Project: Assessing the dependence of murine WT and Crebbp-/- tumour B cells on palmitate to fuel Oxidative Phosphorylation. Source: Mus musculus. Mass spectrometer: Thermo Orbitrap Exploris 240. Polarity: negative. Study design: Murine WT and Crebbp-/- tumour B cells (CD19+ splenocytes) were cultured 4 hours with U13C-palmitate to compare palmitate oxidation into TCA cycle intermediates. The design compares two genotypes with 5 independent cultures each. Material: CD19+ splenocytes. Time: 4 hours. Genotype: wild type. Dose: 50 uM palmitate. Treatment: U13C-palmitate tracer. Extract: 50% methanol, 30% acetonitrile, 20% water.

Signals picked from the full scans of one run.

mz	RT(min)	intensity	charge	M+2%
448.212	2.57	7.8e4	-	-
166.050	2.57	7.8e4	-	-
872.658	2.57	7.5e4	-	-
314.140	2.57	7.0e4	-	-
795.668	2.57	6.1e4	-	-
210.077	2.57	6.1e4	-	-
144.992	2.57	6.0e4	-	-
398.182	2.57	4.4e4	-	-
141.029	2.57	4.3e4	-	-
292.192	2.57	4.1e4	-	-
311.169	2.58	6.5e5	1	-
115.004	2.58	5.8e5	-	-
171.066	2.58	5.5e5	-	-
223.061	2.58	2.8e5	-	-
214.135	2.58	2.2e5	1	-
325.156	2.58	1.9e5	-	-
248.080	2.58	1.9e5	-	-
182.989	2.58	1.5e5	-	-
351.145	2.58	1.1e5	-	-
210.114	2.58	1.0e5	-	-
262.145	2.58	7.2e4	-	-
247.137	2.58	6.9e4	-	-
225.044	2.58	6.5e4	-	-
497.167	2.58	5.6e4	-	-
272.093	2.58	4.2e4	-	-
253.145	2.58	4.2e4	-	-
329.159	2.58	4.1e4	-	-
242.176	2.60	6.8e5	-	-
239.140	2.60	6.4e5	-	-
154.041	2.60	5.8e5	1	-
437.267	2.60	5.6e5	-	-
115.030	2.60	5.0e5	1	-
227.093	2.60	4.0e5	-	-
436.283	2.60	3.6e5	-	-
241.072	2.60	3.2e5	-	-
661.387	2.60	3.0e5	-	-
254.103	2.60	2.7e5	-	-
464.315	2.60	2.6e5	-	-
297.134	2.60	2.4e5	-	-
225.077	2.60	2.4e5	-	-
435.252	2.60	2.2e5	-	-
193.051	2.60	2.2e5	-	-
252.135	2.60	2.0e5	-	-
211.098	2.60	1.6e5	-	-
165.058	2.60	1.5e5	-	-
307.166	2.60	1.4e5	-	-
604.326	2.60	1.3e5	-	-
239.092	2.60	1.1e5	-	-
240.927	2.60	6.1e4	-	-
409.236	2.61	6.7e5	-	-
199.098	2.61	6.5e5	-	-
143.071	2.61	6.4e5	-	-
209.046	2.61	6.2e5	-	-
168.057	2.61	5.7e5	1	-
99.045	2.61	5.0e5	-	-
224.093	2.61	4.6e5	-	-
113.061	2.61	4.6e5	-	-
173.118	2.61	4.5e5	-	-
260.129	2.61	4.4e5	-	-
452.278	2.61	4.1e5	-	-
187.061	2.61	3.6e5	-	-
169.087	2.61	3.5e5	-	-
129.056	2.61	3.4e5	-	-
197.082	2.61	3.4e5	-	-
213.077	2.61	3.2e5	-	-
205.051	2.61	3.1e5	-	-
599.320	2.61	3.0e5	-	-
173.046	2.61	2.9e5	-	-
187.134	2.61	2.9e5	-	-
155.071	2.61	2.7e5	-	-
141.092	2.61	2.5e5	-	-
127.076	2.61	2.5e5	-	-
184.062	2.61	2.4e5	-	-
159.066	2.61	2.4e5	-	-
199.061	2.61	2.4e5	-	-
71.014	2.61	2.2e5	-	-
215.092	2.61	2.0e5	-	-
187.098	2.61	2.0e5	-	-
241.145	2.61	1.8e5	-	-
177.056	2.61	1.7e5	-	-
258.114	2.61	1.6e5	-	-
240.088	2.61	1.6e5	-	-
344.150	2.61	1.6e5	-	-
181.087	2.61	1.5e5	-	-
111.045	2.61	1.5e5	-	-
140.072	2.61	1.5e5	-	-
113.024	2.61	1.5e5	-	-
215.129	2.61	1.5e5	-	-
326.125	2.61	1.5e5	-	-
196.098	2.61	1.5e5	-	-
168.030	2.61	1.5e5	-	-
185.046	2.61	1.4e5	-	-
211.061	2.61	1.3e5	-	-
231.087	2.61	1.2e5	-	-
213.113	2.61	1.1e5	-	-
226.987	2.61	1.1e5	-	-
270.098	2.61	1.0e5	-	-
177.092	2.61	1.0e5	-	-
198.077	2.61	1.0e5	-	-
167.071	2.61	1.0e5	-	-
153.072	2.61	9.6e4	-	-
145.051	2.61	9.5e4	-	-
227.129	2.61	9.3e4	-	-
330.171	2.61	9.0e4	-	-
196.061	2.61	9.0e4	-	-
195.066	2.61	8.4e4	-	-
173.082	2.61	8.2e4	-	-
201.113	2.61	8.0e4	-	-
122.025	2.61	7.9e4	-	-
141.056	2.61	7.9e4	-	-
127.040	2.61	7.7e4	-	-
212.093	2.61	7.7e4	-	-
179.071	2.61	7.5e4	-	-
282.995	2.61	7.3e4	-	-
243.160	2.61	6.9e4	-	-
169.051	2.61	6.7e4	-	-
311.296	2.61	6.4e4	-	-
298.130	2.61	6.3e4	-	-
151.040	2.61	6.1e4	-	-
358.130	2.61	6.0e4	-	-
136.090	2.61	5.8e4	-	-
311.162	2.61	5.7e4	-	-
153.056	2.61	5.3e4	-	-
82.042	2.61	5.1e4	-	-
121.041	2.63	7.0e5	-	-
448.364	2.63	4.7e5	-	-
357.061	2.63	4.3e5	-	-
143.035	2.63	4.3e5	-	-
481.749	2.63	3.3e5	-	-
395.173	2.63	3.2e5	-	-
201.077	2.63	2.7e5	-	-
468.239	2.63	2.7e5	-	-
283.008	2.63	2.6e5	-	-
470.254	2.63	2.4e5	-	-
243.087	2.63	2.2e5	-	-
156.067	2.63	2.1e5	-	-
476.266	2.63	1.9e5	-	-
226.931	2.63	1.7e5	-	-
178.027	2.63	1.6e5	-	-
112.040	2.63	1.3e5	-	-
229.072	2.63	1.2e5	-	-
309.182	2.63	1.1e5	-	-
160.015	2.63	1.1e5	-	-
146.025	2.63	1.0e5	-	-
494.254	2.63	9.6e4	-	-
490.281	2.63	8.4e4	-	-
195.997	2.63	7.3e4	-	-
125.024	2.63	6.8e4	-	-
78.919	2.63	4.7e4	-	-
165.058	2.64	1.6e5	-	-
136.991	2.64	1.2e5	-	-
137.036	2.64	8.8e4	-	-
97.030	2.64	6.7e4	-	-
372.126	2.66	2.4e5	-	-
245.057	2.66	9.0e4	-	-
383.044	2.66	4.4e4	-	-
108.020	2.66	3.9e4	-	-
226.007	2.66	3.8e4	-	-
394.108	2.67	5.5e4	-	-
420.170	2.67	4.4e4	-	-
180.005	2.67	3.9e4	-	-
357.047	2.69	1.9e5	-	-
454.317	2.69	8.5e4	1	-
254.698	2.69	5.3e4	-	-
168.999	2.69	4.7e4	-	-
235.170	2.69	3.9e4	-	-
168.067	2.70	1.8e5	-	-
328.983	2.70	3.6e4	-	-
213.012	2.72	1.9e5	-	-
133.051	2.74	6.1e4	-	-
169.098	2.75	5.4e5	-	-
220.179	2.75	5.0e4	-	-
106.041	2.78	2.5e5	-	-
632.256	2.80	1.3e5	-	-
290.029	2.81	8.8e4	-	-
207.066	2.81	4.7e4	-	-
178.051	2.83	6.9e5	-	-
87.009	2.83	5.9e5	1	-
180.058	2.83	5.8e5	-	-
426.286	2.83	1.4e5	1	-
378.146	2.83	9.7e4	-	-
527.133	2.83	4.4e4	-	-
97.041	2.83	4.3e4	-	-
272.019	2.84	8.8e4	-	-
312.011	2.84	8.3e4	-	-
395.090	2.84	5.3e4	-	-
165.021	2.86	1.1e5	-	-
179.035	2.86	3.9e4	-	-
118.051	2.86	3.8e4	-	-
79.957	2.88	8.0e4	-	-
250.037	2.89	1.6e5	-	-
166.050	2.89	6.3e4	-	-
356.101	2.89	3.7e4	-	-
505.151	2.91	4.0e4	-	-
116.035	2.91	3.9e4	-	-
136.068	2.92	5.0e4	-	-
134.061	2.94	6.7e4	-	-
399.124	2.94	5.1e4	-	-
355.098	2.95	2.4e5	-	-
429.191	2.95	4.0e4	-	-
350.095	2.95	4.0e4	-	-
73.030	2.97	5.4e5	-	-
110.976	2.97	1.0e5	-	-
281.099	2.97	4.2e4	-	-
159.066	3.00	3.0e5	1	-
168.024	3.02	1.8e5	-	-
106.041	3.02	1.5e5	-	-
355.061	3.14	9.5e4	-	-
588.194	3.14	5.3e4	-	-
477.177	3.14	5.0e4	-	-
188.000	3.16	1.8e5	-	-
134.047	3.16	1.8e5	-	-
356.029	3.16	1.3e5	-	-
167.017	3.16	7.2e4	-	-
417.960	3.16	7.2e4	-	-
106.981	3.16	5.6e4	-	-
170.020	3.16	5.3e4	-	-
377.043	3.16	3.9e4	-	-
227.992	3.16	3.8e4	-	-
377.106	3.17	3.0e5	1	12
339.983	3.19	1.7e5	-	-
79.957	3.19	1.2e5	-	-
165.058	3.19	1.0e5	-	-
166.014	3.19	6.1e4	-	-
165.058	3.30	1.1e5	1	-
166.050	3.31	5.4e4	-	-
196.028	3.33	5.9e4	-	-
603.119	3.33	5.4e4	-	-
181.051	3.34	2.2e5	1	-
166.050	3.36	5.9e4	-	-
116.035	3.36	3.9e4	-	-
170.997	3.41	7.1e5	-	-
173.958	3.41	4.4e4	-	-
106.041	3.44	1.5e5	-	-
154.947	3.45	7.4e4	-	-
166.059	3.45	7.2e4	-	-
220.936	3.45	6.3e4	-	-
343.063	3.47	1.2e5	-	-
199.038	3.47	7.0e4	-	-
491.991	3.47	6.5e4	-	-
411.090	3.47	5.3e4	-	-
332.065	3.47	4.8e4	-	-
633.260	3.47	3.7e4	-	-
169.098	3.50	7.1e5	-	-
232.925	3.50	7.0e4	-	-
380.186	3.50	6.0e4	-	-
302.001	3.50	3.9e4	-	-
469.012	3.55	3.7e4	-	-
172.958	3.56	3.9e5	-	-
79.957	3.56	8.6e4	-	-
358.142	3.58	3.9e4	-	-
147.045	3.59	5.0e4	-	-
413.053	3.59	3.6e4	-	-
156.964	3.61	1.0e5	-	-
338.037	3.62	4.4e4	-	-
164.072	3.64	4.7e5	-	-
165.058	3.64	1.1e5	-	-
76.988	3.64	5.9e4	-	-
366.035	3.64	3.6e4	-	-
243.062	3.67	3.7e4	-	-
165.075	3.69	4.8e4	-	-
165.058	3.70	1.1e5	1	-
444.199	3.72	2.0e5	1	-
306.058	3.72	5.8e4	-	-
313.931	3.73	1.1e5	-	-
339.927	3.73	8.6e4	-	-
300.120	3.73	3.9e4	-	-
251.032	3.75	1.9e5	-	-
533.157	3.75	5.6e4	-	-
357.938	3.75	4.1e4	-	-
273.076	3.77	5.6e5	1	6
146.966	3.77	2.3e5	-	-
166.052	3.77	1.3e5	-	-
462.120	3.77	3.6e4	-	-
235.954	3.78	2.7e5	-	-
91.040	3.78	1.6e5	-	-
165.058	3.78	1.2e5	-	-
484.164	3.78	8.2e4	-	-
236.005	3.78	5.8e4	-	-
106.041	3.80	2.4e5	-	-
161.009	3.81	4.3e4	-	-
322.069	3.83	1.7e5	1	-
298.046	3.84	4.5e4	-	-
189.004	3.89	5.8e4	-	-
149.108	3.91	6.5e5	-	-
152.002	3.94	1.8e5	-	-
126.905	3.94	1.7e5	-	-
141.021	3.94	4.3e4	-	-
237.088	3.95	3.0e5	-	-
630.130	3.95	8.0e4	-	-
360.071	3.97	1.0e5	-	-
124.040	3.97	4.1e4	-	-
206.163	3.97	3.7e4	-	-
519.002	3.97	3.7e4	-	-
237.081	3.98	6.6e4	-	-
166.059	3.98	5.2e4	-	-
277.084	3.98	3.8e4	-	-
426.135	4.00	2.4e5	1	-
413.053	4.00	1.8e5	-	-
659.267	4.00	1.7e5	-	-
412.057	4.00	1.7e5	-	-
237.083	4.00	1.3e5	-	-
237.085	4.00	1.2e5	-	-
299.066	4.00	9.0e4	-	-
79.957	4.00	5.9e4	-	-
293.997	4.00	4.7e4	-	-
450.184	4.00	4.4e4	-	-
593.008	4.00	4.0e4	-	-
441.024	4.00	3.7e4	-	-
259.073	4.01	6.4e5	1	5
497.172	4.01	5.2e5	1	-
427.103	4.01	1.5e5	1	-
470.161	4.01	7.6e4	-	-
275.047	4.01	5.9e4	-	-
182.964	4.03	4.0e5	-	-
686.278	4.03	1.2e5	-	-
237.098	4.03	8.5e4	-	-
335.068	4.03	4.9e4	-	-
166.066	4.03	3.7e4	-	-
301.023	4.03	3.7e4	-	-
419.042	4.04	1.1e5	-	-
708.260	4.04	1.1e5	-	-
238.088	4.04	9.9e4	-	-
735.271	4.04	5.6e4	-	-
519.154	4.04	5.2e4	-	-
413.061	4.04	4.6e4	-	-
123.056	4.04	3.7e4	-	-
436.057	4.04	3.7e4	-	-
870.355	4.04	3.7e4	-	-
437.053	4.06	1.2e5	-	-
238.091	4.06	1.2e5	-	-
515.030	4.06	9.6e4	-	-
619.302	4.06	9.4e4	1	-
299.092	4.06	7.9e4	-	-
681.249	4.06	6.5e4	-	-
499.168	4.06	5.4e4	-	-
660.271	4.06	4.7e4	-	-
533.041	4.06	3.9e4	-	-
489.034	4.07	1.8e5	1	-
455.063	4.07	5.5e4	-	-
657.142	4.07	4.9e4	-	-
552.153	4.07	3.8e4	-	-
415.183	4.09	3.8e4	-	-
87.020	4.11	4.3e4	-	-
165.058	4.12	1.3e5	-	-
286.010	4.12	4.5e4	-	-
166.059	4.14	4.8e4	-	-
287.008	4.15	3.7e4	-	-
388.116	4.17	5.1e4	-	-
106.041	4.18	5.3e5	-	-
109.041	4.18	1.5e5	-	-
83.025	4.18	1.3e5	-	-
91.030	4.18	7.7e4	-	-
82.042	4.18	5.7e4	-	-
115.007	4.18	4.7e4	-	-
105.046	4.18	4.1e4	-	-
140.986	4.20	7.1e4	-	-
339.123	4.21	1.5e5	-	-
73.030	4.25	5.5e5	-	-
302.001	4.25	3.9e5	1	7
166.050	4.25	5.1e4	-	-
379.978	4.25	3.9e4	-	-
317.079	4.26	5.7e4	-	-
165.058	4.29	1.0e5	-	-
130.087	4.31	7.4e5	1	-
372.971	4.32	1.6e5	-	-
267.233	4.35	3.7e4	-	-
166.050	4.40	5.6e4	-	-
106.041	4.43	1.8e5	-	-
165.058	4.45	1.2e5	1	-
270.102	4.49	1.7e5	-	-
272.108	4.51	6.3e4	-	-
624.284	4.54	4.7e4	-	-
124.991	4.62	2.3e5	-	-
172.958	4.64	6.0e5	-	-
79.958	4.64	8.3e4	-	-
106.041	4.65	2.1e5	-	-
176.010	4.65	1.3e5	-	-
146.046	4.70	5.2e4	-	-
237.124	4.71	7.3e5	-	-
189.040	4.71	2.7e5	1	-
371.974	4.71	4.1e4	-	-
165.058	4.74	1.1e5	-	-
304.053	4.74	8.8e4	-	-
172.958	4.79	6.3e5	-	-
235.121	4.79	3.7e4	-	-
116.929	4.81	2.6e5	-	-
272.883	4.81	1.3e5	-	-
195.906	4.81	8.0e4	-	-
392.031	4.84	8.3e4	-	-
253.086	4.84	4.3e4	-	-
410.042	4.85	1.3e5	1	-
166.050	4.85	5.4e4	-	-
73.030	4.90	5.1e5	-	-
359.132	4.90	4.8e4	-	-
148.044	4.92	2.3e5	-	-
470.009	4.92	1.9e5	-	-
322.009	4.92	1.8e5	-	-
165.058	4.95	1.1e5	-	-
603.119	4.95	5.9e4	-	-
